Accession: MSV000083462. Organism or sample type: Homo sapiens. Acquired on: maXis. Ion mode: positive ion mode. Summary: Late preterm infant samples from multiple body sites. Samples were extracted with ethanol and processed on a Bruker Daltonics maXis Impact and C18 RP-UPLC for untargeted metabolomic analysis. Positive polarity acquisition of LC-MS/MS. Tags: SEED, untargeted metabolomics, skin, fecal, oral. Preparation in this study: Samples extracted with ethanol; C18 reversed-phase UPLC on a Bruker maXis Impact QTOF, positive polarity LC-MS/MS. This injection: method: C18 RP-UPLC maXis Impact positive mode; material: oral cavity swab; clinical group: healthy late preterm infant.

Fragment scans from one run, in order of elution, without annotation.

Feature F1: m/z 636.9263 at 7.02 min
| m/z | rel. int. |
|---|---|
| 85.104 | 12 |
| 87.046 | 9 |
| 89.062 | 49 |
| 102.071 | 13 |
| 121.069 | 35 |
| 124.085 | 13 |
| 133.090 | 100 |
| 144.082 | 29 |
| 147.085 | 18 |
| 149.100 | 9 |
| 163.117 | 9 |
| 165.098 | 17 |
| 166.097 | 21 |
| 177.119 | 44 |
| 188.111 | 10 |
| 210.125 | 9 |
| 221.146 | 11 |
| 247.214 | 64 |
| 248.218 | 13 |
| 291.243 | 42 |
| 292.245 | 9 |
| 337.118 | 28 |
| 338.120 | 11 |
| 407.217 | 22 |
| 451.247 | 23 |
| 495.274 | 17 |
| 633.442 | 17 |
| 634.445 | 9 |

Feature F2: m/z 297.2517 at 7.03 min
| m/z | rel. int. |
|---|---|
| 67.056 | 9 |
| 79.056 | 10 |
| 81.072 | 25 |
| 83.051 | 3 |
| 83.088 | 4 |
| 91.057 | 7 |
| 93.072 | 11 |
| 95.088 | 37 |
| 105.073 | 3 |
| 107.089 | 10 |
| 109.104 | 21 |
| 113.063 | 4 |
| 119.088 | 4 |
| 121.104 | 8 |
| 123.121 | 5 |
| 127.115 | 9 |
| 133.105 | 4 |
| 135.120 | 10 |
| 137.137 | 5 |
| 147.123 | 4 |
| 149.137 | 6 |
| 153.131 | 6 |
| 155.148 | 29 |
| 169.128 | 100 |
| 170.131 | 11 |
| 181.163 | 5 |
| 251.247 | 3 |
| 279.241 | 8 |

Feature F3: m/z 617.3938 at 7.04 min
| m/z | rel. int. |
|---|---|
| 89.062 | 5 |
| 121.068 | 4 |
| 124.085 | 2 |
| 133.090 | 8 |
| 144.082 | 3 |
| 147.085 | 2 |
| 149.100 | 1 |
| 165.096 | 2 |
| 166.095 | 2 |
| 177.118 | 5 |
| 247.213 | 6 |
| 248.216 | 1 |
| 291.241 | 3 |
| 319.235 | 27 |
| 320.238 | 5 |
| 407.217 | 2 |
| 451.245 | 3 |
| 455.998 | 1 |
| 476.006 | 2 |
| 478.004 | 3 |
| 495.270 | 2 |
| 540.022 | 8 |
| 558.032 | 3 |
| 614.381 | 17 |
| 614.882 | 11 |
| 615.385 | 5 |
| 615.886 | 2 |
| 617.390 | 100 |

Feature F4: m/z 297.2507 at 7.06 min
| m/z | rel. int. |
|---|---|
| 67.056 | 6 |
| 79.056 | 8 |
| 81.072 | 24 |
| 83.086 | 6 |
| 91.056 | 5 |
| 93.072 | 10 |
| 95.088 | 41 |
| 105.072 | 6 |
| 107.088 | 15 |
| 109.104 | 27 |
| 113.062 | 5 |
| 121.105 | 8 |
| 123.119 | 5 |
| 127.079 | 4 |
| 127.114 | 6 |
| 131.091 | 4 |
| 135.121 | 16 |
| 137.103 | 4 |
| 145.105 | 4 |
| 149.137 | 8 |
| 153.131 | 8 |
| 155.147 | 20 |
| 169.127 | 100 |
| 169.164 | 11 |
| 170.131 | 9 |
| 183.143 | 18 |
| 251.246 | 8 |
| 279.240 | 7 |

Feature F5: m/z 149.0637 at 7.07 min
| m/z | rel. int. |
|---|---|
| 77.041 | 25 |
| 95.051 | 40 |
| 105.037 | 100 |
| 106.040 | 8 |
| 149.065 | 18 |

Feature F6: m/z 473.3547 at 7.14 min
| m/z | rel. int. |
|---|---|
| 85.103 | 1 |
| 89.062 | 2 |
| 109.104 | 1 |
| 133.089 | 2 |
| 177.116 | 1 |
| 251.085 | 1 |
| 273.108 | 1 |
| 277.105 | 1 |
| 340.287 | 1 |
| 371.227 | 1 |
| 381.322 | 2 |
| 382.328 | 1 |
| 427.329 | 4 |
| 428.333 | 1 |
| 450.300 | 1 |
| 471.302 | 2 |
| 473.356 | 100 |

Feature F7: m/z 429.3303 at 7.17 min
| m/z | rel. int. |
|---|---|
| 85.104 | 1 |
| 89.063 | 2 |
| 105.034 | 1 |
| 107.086 | 1 |
| 133.091 | 1 |
| 145.105 | 1 |
| 147.120 | 1 |
| 149.063 | 1 |
| 159.121 | 1 |
| 233.079 | 1 |
| 251.087 | 1 |
| 277.102 | 1 |
| 324.341 | 1 |
| 335.205 | 1 |
| 339.212 | 1 |
| 353.211 | 1 |
| 369.180 | 1 |
| 371.220 | 1 |
| 406.274 | 1 |
| 427.276 | 1 |
| 427.325 | 1 |
| 429.331 | 100 |

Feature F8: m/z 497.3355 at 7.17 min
| m/z | rel. int. |
|---|---|
| 73.029 | 2 |
| 85.104 | 3 |
| 89.062 | 7 |
| 121.066 | 1 |
| 133.090 | 13 |
| 166.094 | 2 |
| 177.118 | 5 |
| 241.222 | 5 |
| 251.088 | 3 |
| 261.129 | 1 |
| 277.103 | 2 |
| 289.170 | 1 |
| 333.195 | 2 |
| 353.215 | 1 |
| 371.218 | 1 |
| 375.210 | 1 |
| 419.241 | 1 |
| 433.205 | 4 |
| 451.226 | 2 |
| 472.310 | 2 |
| 472.806 | 1 |
| 494.254 | 2 |
| 494.324 | 24 |
| 494.827 | 16 |
| 495.326 | 8 |
| 497.334 | 100 |

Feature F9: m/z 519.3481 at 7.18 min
| m/z | rel. int. |
|---|---|
| 89.062 | 6 |
| 133.090 | 7 |
| 177.117 | 4 |
| 516.339 | 12 |
| 516.842 | 11 |
| 517.385 | 100 |
| 519.347 | 77 |

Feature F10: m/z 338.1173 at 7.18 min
| m/z | rel. int. |
|---|---|
| 121.106 | 18 |
| 135.122 | 25 |
| 163.031 | 17 |
| 207.058 | 33 |
| 215.027 | 18 |
| 227.112 | 16 |
| 233.078 | 29 |
| 251.086 | 39 |
| 277.109 | 20 |
| 318.219 | 30 |
| 321.126 | 15 |
| 335.198 | 18 |
| 338.119 | 100 |

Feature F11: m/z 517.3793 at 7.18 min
| m/z | rel. int. |
|---|---|
| 80.058 | 2 |
| 85.103 | 3 |
| 89.061 | 6 |
| 102.069 | 2 |
| 121.069 | 2 |
| 124.085 | 1 |
| 133.089 | 15 |
| 135.084 | 2 |
| 144.081 | 2 |
| 177.118 | 6 |
| 221.143 | 1 |
| 247.212 | 1 |
| 277.104 | 2 |
| 289.175 | 1 |
| 353.206 | 2 |
| 371.218 | 2 |
| 419.229 | 2 |
| 449.173 | 1 |
| 463.264 | 2 |
| 494.826 | 2 |
| 514.328 | 2 |
| 515.333 | 3 |
| 515.382 | 6 |
| 517.385 | 100 |

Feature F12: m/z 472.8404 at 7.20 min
| m/z | rel. int. |
|---|---|
| 85.103 | 33 |
| 89.062 | 94 |
| 105.036 | 13 |
| 109.105 | 14 |
| 121.103 | 12 |
| 124.083 | 20 |
| 133.089 | 100 |
| 177.117 | 56 |
| 207.063 | 19 |
| 221.049 | 14 |
| 233.077 | 17 |
| 251.057 | 11 |
| 259.094 | 18 |
| 277.104 | 23 |
| 333.194 | 15 |
| 365.152 | 13 |
| 371.223 | 15 |
| 375.205 | 12 |
| 427.337 | 17 |
| 450.298 | 22 |
| 450.798 | 12 |
| 471.304 | 29 |
| 471.340 | 25 |

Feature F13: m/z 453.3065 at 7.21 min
| m/z | rel. int. |
|---|---|
| 85.103 | 3 |
| 89.061 | 9 |
| 102.069 | 1 |
| 133.088 | 12 |
| 144.081 | 2 |
| 174.077 | 2 |
| 177.116 | 5 |
| 205.052 | 3 |
| 205.096 | 3 |
| 207.059 | 3 |
| 233.073 | 4 |
| 241.221 | 4 |
| 251.058 | 3 |
| 251.088 | 5 |
| 277.104 | 7 |
| 289.169 | 2 |
| 296.205 | 2 |
| 321.126 | 2 |
| 333.206 | 2 |
| 371.223 | 3 |
| 428.279 | 3 |
| 428.780 | 1 |
| 450.219 | 2 |
| 450.297 | 50 |
| 450.799 | 36 |
| 451.302 | 11 |
| 451.796 | 2 |
| 453.307 | 100 |

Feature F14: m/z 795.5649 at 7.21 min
| m/z | rel. int. |
|---|---|
| 89.062 | 1 |
| 133.090 | 1 |
| 177.116 | 1 |
| 792.615 | 1 |
| 793.545 | 3 |
| 795.565 | 100 |

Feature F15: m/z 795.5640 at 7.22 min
| m/z | rel. int. |
|---|---|
| 89.061 | 1 |
| 133.089 | 1 |
| 792.617 | 1 |
| 793.550 | 2 |
| 795.565 | 100 |

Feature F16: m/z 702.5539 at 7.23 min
| m/z | rel. int. |
|---|---|
| 71.086 | 4 |
| 85.104 | 8 |
| 87.047 | 4 |
| 89.062 | 40 |
| 99.119 | 6 |
| 111.119 | 6 |
| 113.135 | 7 |
| 117.094 | 5 |
| 125.134 | 3 |
| 127.150 | 8 |
| 131.075 | 6 |
| 133.089 | 100 |
| 134.093 | 8 |
| 175.100 | 8 |
| 177.116 | 49 |
| 183.216 | 5 |
| 221.145 | 16 |
| 227.242 | 4 |
| 265.173 | 6 |
| 271.269 | 5 |
| 315.301 | 9 |
| 353.226 | 4 |
| 365.146 | 5 |
| 503.315 | 9 |
| 685.527 | 28 |
| 686.537 | 13 |
| 687.534 | 4 |
| 702.556 | 47 |

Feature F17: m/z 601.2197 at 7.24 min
| m/z | rel. int. |
|---|---|
| 85.102 | 1 |
| 89.061 | 3 |
| 121.068 | 1 |
| 133.089 | 6 |
| 134.091 | 1 |
| 149.066 | 1 |
| 163.080 | 1 |
| 166.095 | 1 |
| 177.118 | 2 |
| 178.121 | 1 |
| 221.147 | 1 |
| 233.084 | 19 |
| 234.087 | 2 |
| 261.117 | 2 |
| 305.259 | 1 |
| 365.147 | 2 |
| 381.104 | 21 |
| 382.107 | 5 |
| 383.110 | 1 |
| 407.067 | 1 |
| 409.133 | 1 |
| 415.265 | 1 |
| 479.180 | 12 |
| 480.184 | 3 |
| 481.188 | 1 |
| 598.507 | 1 |
| 599.375 | 2 |
| 601.219 | 100 |

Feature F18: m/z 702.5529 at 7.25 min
| m/z | rel. int. |
|---|---|
| 71.088 | 4 |
| 85.103 | 11 |
| 87.046 | 4 |
| 89.061 | 40 |
| 99.119 | 6 |
| 111.119 | 5 |
| 113.134 | 9 |
| 117.093 | 7 |
| 127.152 | 5 |
| 131.072 | 5 |
| 133.089 | 100 |
| 134.092 | 4 |
| 161.120 | 3 |
| 175.101 | 4 |
| 177.117 | 53 |
| 178.120 | 5 |
| 183.215 | 5 |
| 221.143 | 13 |
| 227.240 | 4 |
| 265.171 | 6 |
| 271.270 | 5 |
| 309.198 | 4 |
| 315.298 | 6 |
| 365.147 | 4 |
| 503.318 | 9 |
| 685.525 | 23 |
| 686.530 | 9 |
| 702.554 | 44 |

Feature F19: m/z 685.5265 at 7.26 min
| m/z | rel. int. |
|---|---|
| 71.087 | 6 |
| 85.103 | 11 |
| 87.045 | 4 |
| 89.062 | 46 |
| 90.065 | 6 |
| 99.119 | 5 |
| 111.120 | 6 |
| 113.135 | 5 |
| 117.095 | 6 |
| 125.136 | 5 |
| 127.152 | 7 |
| 131.074 | 5 |
| 133.089 | 100 |
| 134.093 | 7 |
| 166.093 | 5 |
| 175.101 | 6 |
| 177.116 | 52 |
| 188.108 | 4 |
| 221.144 | 9 |
| 227.243 | 4 |
| 261.230 | 4 |
| 271.268 | 5 |
| 315.300 | 5 |
| 450.298 | 5 |
| 503.316 | 4 |
| 682.444 | 6 |
| 683.446 | 26 |
| 683.934 | 3 |

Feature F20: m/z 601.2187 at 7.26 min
| m/z | rel. int. |
|---|---|
| 85.103 | 3 |
| 87.045 | 1 |
| 89.062 | 9 |
| 133.089 | 15 |
| 134.092 | 1 |
| 144.081 | 2 |
| 163.078 | 2 |
| 177.116 | 6 |
| 178.120 | 1 |
| 221.144 | 2 |
| 233.085 | 21 |
| 234.085 | 2 |
| 261.115 | 3 |
| 261.230 | 1 |
| 289.170 | 1 |
| 365.144 | 3 |
| 381.103 | 26 |
| 382.107 | 4 |
| 383.111 | 1 |
| 384.252 | 1 |
| 407.064 | 2 |
| 428.279 | 1 |
| 479.180 | 11 |
| 480.180 | 4 |
| 598.416 | 1 |
| 598.500 | 1 |
| 599.372 | 4 |
| 601.219 | 100 |

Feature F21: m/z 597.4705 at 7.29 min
| m/z | rel. int. |
|---|---|
| 71.088 | 8 |
| 85.103 | 21 |
| 89.062 | 68 |
| 90.066 | 4 |
| 97.102 | 4 |
| 99.119 | 5 |
| 113.135 | 5 |
| 117.093 | 7 |
| 127.151 | 4 |
| 131.072 | 3 |
| 133.089 | 100 |
| 134.092 | 8 |
| 144.079 | 4 |
| 149.063 | 6 |
| 163.077 | 4 |
| 177.116 | 40 |
| 221.141 | 6 |
| 233.082 | 8 |
| 318.207 | 3 |
| 362.241 | 3 |
| 371.240 | 4 |
| 381.105 | 13 |
| 415.263 | 7 |
| 428.281 | 4 |
| 479.178 | 4 |
| 553.441 | 4 |
| 571.356 | 3 |
| 595.395 | 25 |

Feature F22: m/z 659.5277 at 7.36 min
| m/z | rel. int. |
|---|---|
| 71.087 | 4 |
| 85.103 | 8 |
| 89.061 | 44 |
| 99.119 | 6 |
| 111.119 | 4 |
| 113.134 | 8 |
| 117.093 | 6 |
| 127.151 | 9 |
| 131.073 | 5 |
| 133.089 | 100 |
| 134.092 | 8 |
| 161.121 | 3 |
| 177.117 | 45 |
| 178.120 | 5 |
| 183.215 | 13 |
| 221.144 | 12 |
| 227.243 | 5 |
| 265.170 | 5 |
| 271.269 | 8 |
| 309.198 | 4 |
| 315.296 | 8 |
| 415.263 | 4 |
| 428.282 | 3 |
| 459.291 | 13 |
| 460.292 | 3 |
| 641.498 | 28 |
| 642.502 | 9 |
| 659.530 | 13 |

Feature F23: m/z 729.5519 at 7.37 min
| m/z | rel. int. |
|---|---|
| 71.088 | 7 |
| 85.104 | 13 |
| 87.045 | 6 |
| 89.062 | 55 |
| 99.119 | 5 |
| 113.136 | 8 |
| 117.093 | 7 |
| 127.150 | 11 |
| 131.072 | 5 |
| 133.089 | 100 |
| 134.091 | 8 |
| 175.100 | 6 |
| 177.116 | 41 |
| 178.120 | 4 |
| 183.215 | 16 |
| 221.144 | 13 |
| 265.172 | 4 |
| 271.268 | 6 |
| 315.297 | 5 |
| 406.271 | 6 |
| 428.280 | 5 |
| 459.309 | 5 |
| 467.385 | 7 |
| 494.317 | 4 |
| 663.473 | 4 |
| 680.454 | 8 |
| 695.420 | 5 |
| 729.550 | 5 |

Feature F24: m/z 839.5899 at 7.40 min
| m/z | rel. int. |
|---|---|
| 89.062 | 1 |
| 133.089 | 1 |
| 177.118 | 1 |
| 835.638 | 1 |
| 836.641 | 1 |
| 839.590 | 100 |

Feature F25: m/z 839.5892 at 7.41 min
| m/z | rel. int. |
|---|---|
| 133.088 | 1 |
| 177.117 | 1 |
| 835.640 | 1 |
| 836.640 | 1 |
| 839.590 | 100 |

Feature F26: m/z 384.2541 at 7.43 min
| m/z | rel. int. |
|---|---|
| 89.061 | 2 |
| 145.022 | 2 |
| 161.067 | 4 |
| 163.029 | 4 |
| 181.041 | 4 |
| 183.084 | 3 |
| 189.048 | 5 |
| 205.097 | 3 |
| 207.059 | 11 |
| 218.108 | 2 |
| 225.070 | 3 |
| 227.110 | 3 |
| 233.076 | 7 |
| 251.086 | 20 |
| 252.088 | 2 |
| 257.185 | 2 |
| 271.137 | 3 |
| 277.103 | 15 |
| 278.105 | 2 |
| 293.149 | 3 |
| 295.111 | 1 |
| 303.119 | 3 |
| 321.131 | 6 |
| 340.229 | 3 |
| 362.241 | 13 |
| 362.746 | 4 |
| 365.154 | 4 |
| 384.255 | 100 |

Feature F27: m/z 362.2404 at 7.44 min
| m/z | rel. int. |
|---|---|
| 89.025 | 4 |
| 105.034 | 3 |
| 139.056 | 2 |
| 145.021 | 2 |
| 145.088 | 3 |
| 161.069 | 7 |
| 163.030 | 8 |
| 163.080 | 3 |
| 181.041 | 5 |
| 183.082 | 5 |
| 189.048 | 3 |
| 205.095 | 3 |
| 207.058 | 14 |
| 225.068 | 4 |
| 227.111 | 4 |
| 233.076 | 15 |
| 249.119 | 2 |
| 251.086 | 21 |
| 252.088 | 2 |
| 271.137 | 4 |
| 274.189 | 3 |
| 277.102 | 14 |
| 278.107 | 2 |
| 303.121 | 4 |
| 321.128 | 9 |
| 340.227 | 14 |
| 340.728 | 4 |
| 362.240 | 100 |

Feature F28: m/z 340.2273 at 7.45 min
| m/z | rel. int. |
|---|---|
| 105.035 | 22 |
| 119.005 | 3 |
| 145.021 | 2 |
| 161.068 | 7 |
| 163.032 | 9 |
| 163.079 | 20 |
| 181.042 | 8 |
| 183.083 | 8 |
| 189.049 | 6 |
| 205.097 | 7 |
| 207.058 | 19 |
| 225.068 | 5 |
| 227.109 | 7 |
| 233.074 | 13 |
| 249.123 | 6 |
| 251.086 | 26 |
| 252.087 | 2 |
| 252.175 | 3 |
| 274.188 | 2 |
| 277.101 | 21 |
| 278.103 | 3 |
| 298.285 | 4 |
| 303.114 | 3 |
| 318.185 | 2 |
| 318.215 | 12 |
| 318.714 | 5 |
| 321.127 | 10 |
| 340.227 | 100 |

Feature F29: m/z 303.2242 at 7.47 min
| m/z | rel. int. |
|---|---|
| 71.013 | 17 |
| 89.025 | 100 |
| 99.011 | 7 |
| 145.089 | 17 |
| 147.042 | 5 |
| 207.059 | 6 |
| 249.049 | 6 |
| 277.100 | 6 |
| 293.083 | 5 |

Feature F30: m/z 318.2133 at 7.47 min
| m/z | rel. int. |
|---|---|
| 89.026 | 4 |
| 105.035 | 10 |
| 106.039 | 5 |
| 137.016 | 3 |
| 145.018 | 6 |
| 149.062 | 26 |
| 150.066 | 18 |
| 161.069 | 14 |
| 163.031 | 14 |
| 181.044 | 9 |
| 183.083 | 9 |
| 189.049 | 8 |
| 205.096 | 14 |
| 207.059 | 31 |
| 225.070 | 10 |
| 227.110 | 9 |
| 233.075 | 20 |
| 234.076 | 4 |
| 251.085 | 39 |
| 252.090 | 3 |
| 274.186 | 3 |
| 275.196 | 3 |
| 277.102 | 29 |
| 278.104 | 4 |
| 296.200 | 14 |
| 296.702 | 5 |
| 303.120 | 4 |
| 318.214 | 100 |
